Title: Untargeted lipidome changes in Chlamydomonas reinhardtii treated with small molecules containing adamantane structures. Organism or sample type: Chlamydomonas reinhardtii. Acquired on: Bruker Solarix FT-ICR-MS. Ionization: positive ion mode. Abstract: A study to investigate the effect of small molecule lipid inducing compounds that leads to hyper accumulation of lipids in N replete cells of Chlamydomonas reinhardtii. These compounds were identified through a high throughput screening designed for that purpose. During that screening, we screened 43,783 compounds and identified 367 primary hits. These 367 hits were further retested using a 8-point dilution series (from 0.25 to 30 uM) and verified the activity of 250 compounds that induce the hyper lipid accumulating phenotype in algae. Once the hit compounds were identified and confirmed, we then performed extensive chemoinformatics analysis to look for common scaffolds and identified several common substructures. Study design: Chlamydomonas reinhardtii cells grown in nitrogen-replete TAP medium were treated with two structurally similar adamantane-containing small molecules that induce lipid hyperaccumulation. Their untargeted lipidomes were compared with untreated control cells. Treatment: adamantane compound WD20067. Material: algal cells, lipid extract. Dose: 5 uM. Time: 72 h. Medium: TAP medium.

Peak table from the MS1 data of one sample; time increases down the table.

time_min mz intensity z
25.58 366.218 4.3e6 2
25.58 395.807 2.7e6 -
25.58 183.130 2.4e6 -
25.58 732.176 1.8e6 -
25.59 758.740 6.7e6 -
25.59 1932.023 5.4e6 -
25.59 758.200 3.6e6 -
25.59 758.146 2.4e6 -
25.59 244.215 2.3e6 -
25.59 244.164 2.2e6 -
25.59 759.154 2.0e6 1
25.59 759.050 2.0e6 -
25.60 183.133 4.1e6 -
25.60 800.561 3.4e6 -
25.61 733.754 3.7e6 -
25.61 791.620 2.9e6 -
25.61 366.738 2.8e6 -
25.61 733.807 2.4e6 -
25.61 154.872 2.0e6 -
25.62 758.269 4.0e6 -
25.62 733.171 2.2e6 -
25.63 1493.061 2.8e6 -
25.63 817.453 2.1e6 -
25.64 366.800 9.2e6 -
25.64 244.526 7.2e6 -
25.64 926.553 6.8e6 -
25.64 860.438 4.4e6 1
25.64 154.874 2.5e6 -
25.64 430.328 2.1e6 -
25.64 801.560 2.1e6 -
25.64 183.395 1.9e6 -
25.65 733.321 9.0e6 -
25.65 754.519 5.5e6 -
25.65 733.270 4.0e6 -
25.65 733.223 3.7e6 -
25.65 183.398 3.1e6 -
25.65 758.915 2.1e6 -
25.65 800.520 2.0e6 -
25.67 366.794 8.2e6 -
25.67 1463.666 3.9e6 1
25.67 732.824 2.4e6 -
25.67 732.793 2.3e6 -
25.68 758.706 5.7e6 -
25.68 790.430 5.1e6 1
25.68 1944.586 3.1e6 -
25.68 648.573 2.8e6 -
25.68 648.103 2.5e6 -
25.68 732.807 2.2e6 -
25.69 860.510 5.6e6 1
25.69 395.305 4.6e6 -
25.69 183.389 4.3e6 -
25.69 244.535 3.9e6 -
25.69 884.685 3.6e6 -
25.69 758.768 2.9e6 -
25.69 1463.855 2.6e6 1
25.70 430.299 2.6e6 2
25.70 244.855 2.2e6 -
25.70 430.317 2.0e6 2
25.70 758.821 2.0e6 -
25.71 733.635 9.2e6 -
25.71 791.550 8.8e6 1
25.71 733.339 8.0e6 1
25.71 183.392 4.0e6 -
25.71 732.225 3.0e6 -
25.71 927.492 2.8e6 1
25.71 733.295 2.8e6 -
25.71 718.497 1.8e6 -
25.72 183.156 7.1e6 -
25.72 367.276 6.5e6 -
25.72 818.627 5.6e6 1
25.72 732.261 4.8e6 1
25.73 754.483 5.1e6 -
25.73 952.583 2.7e6 -
25.74 818.581 4.4e6 -
25.74 884.627 2.8e6 1
25.74 755.523 2.7e6 -
25.75 926.488 5.1e6 -
25.75 817.519 3.4e6 -
25.76 732.702 8.4e6 -
25.76 367.263 7.7e6 -
25.76 927.557 3.8e6 -
25.76 732.744 3.2e6 -
25.76 732.771 2.5e6 -
25.76 755.486 2.5e6 -
25.76 893.490 2.4e6 -
25.76 732.197 2.1e6 -
25.78 862.637 6.1e6 -
25.78 758.688 4.3e6 -
25.79 244.515 5.0e6 -
25.79 733.668 4.3e6 -
25.79 791.494 3.7e6 -
25.79 395.784 3.3e6 -
25.79 926.413 2.7e6 1
25.79 395.296 2.7e6 -
25.80 244.209 8.9e6 -
25.81 649.125 2.0e6 -
25.82 366.788 5.2e6 -
25.82 366.803 4.4e6 2
25.82 379.309 3.8e6 2
25.82 732.242 2.1e6 -
25.82 754.432 2.0e6 -
25.83 872.546 7.3e6 1
25.83 861.643 2.8e6 -
25.83 884.703 2.3e6 1
25.84 790.491 7.6e6 -
25.84 792.593 4.1e6 1
25.85 395.282 6.7e6 -
25.85 732.659 4.7e6 -
25.85 927.522 1.9e6 -
25.86 720.506 3.2e6 -
25.88 733.390 4.5e6 1
25.88 183.142 4.2e6 -
25.88 1923.722 3.0e6 -
25.88 952.587 1.9e6 -
25.90 927.579 2.6e6 -
25.90 820.607 2.5e6 1
25.90 820.661 2.2e6 1
25.90 721.528 1.8e6 -
25.91 864.660 2.8e6 -
25.91 836.575 2.4e6 1
25.91 758.372 2.1e6 -
25.91 893.510 2.1e6 1
25.92 886.713 3.1e6 1
25.92 858.610 2.2e6 -
25.92 706.517 1.9e6 -
25.93 431.306 4.3e6 2
25.93 593.584 3.1e6 1
25.93 366.254 2.6e6 -
25.93 431.322 2.2e6 2
25.94 862.467 2.0e6 1
25.95 648.814 2.6e6 -
25.95 678.671 2.4e6 1
25.95 649.288 2.1e6 -
25.96 862.525 7.7e6 1
25.96 593.571 3.6e6 1
25.96 708.530 3.3e6 -
25.96 904.618 1.8e6 -
25.99 816.591 3.6e6 -
25.99 836.637 2.6e6 -
25.99 904.707 2.0e6 1
25.99 244.197 2.0e6 3
26.00 886.633 3.1e6 -
26.01 886.693 3.7e6 -
26.02 746.511 3.1e6 1
26.02 682.518 2.1e6 -
26.04 887.636 2.1e6 -
26.05 871.544 8.4e6 -
26.05 792.601 6.1e6 -
26.05 746.556 4.3e6 1
26.05 886.720 3.8e6 -
26.08 746.468 2.5e6 1
26.09 1932.004 5.3e6 -
26.09 720.461 4.9e6 1
26.09 746.563 4.0e6 -
26.09 886.573 2.6e6 1
26.09 887.724 2.5e6 -
26.09 360.261 2.4e6 -
26.10 720.511 7.9e6 1
26.10 720.564 5.4e6 1
26.10 858.663 3.7e6 1
26.10 1944.576 2.9e6 -
26.10 836.617 2.1e6 -
26.11 858.553 2.3e6 -
26.11 859.692 1.9e6 1
26.12 887.672 1.9e6 -
26.13 759.554 8.8e6 -
26.13 890.668 2.7e6 -
26.14 858.690 2.7e6 -
26.15 647.491 2.1e6 1
26.15 648.429 2.1e6 -
26.16 1936.217 5.8e6 -
26.16 1923.741 3.1e6 -
26.17 682.544 2.2e6 -
26.17 710.545 2.2e6 -
26.19 854.626 2.5e6 1
26.20 1932.045 5.1e6 -
26.20 818.608 3.1e6 -
26.20 647.855 2.0e6 -
26.21 880.662 2.5e6 -
26.22 367.783 4.4e6 -
26.22 793.588 3.5e6 1
26.22 746.523 2.4e6 -
26.23 734.424 7.2e6 1
26.23 888.714 3.0e6 -
26.23 814.617 2.1e6 -
26.24 853.621 2.4e6 -
26.24 866.660 2.4e6 -
26.25 648.003 2.6e6 -
26.25 647.534 2.1e6 -
26.25 648.471 2.0e6 -
26.26 840.626 1.9e6 -
26.27 890.545 2.9e6 1
26.27 860.628 2.4e6 1
26.27 860.694 2.2e6 -
26.29 891.698 3.2e6 -
26.29 881.609 2.3e6 -
26.29 708.418 2.2e6 -
26.29 791.590 2.0e6 -
26.29 647.938 1.9e6 -
26.30 354.262 5.1e6 2
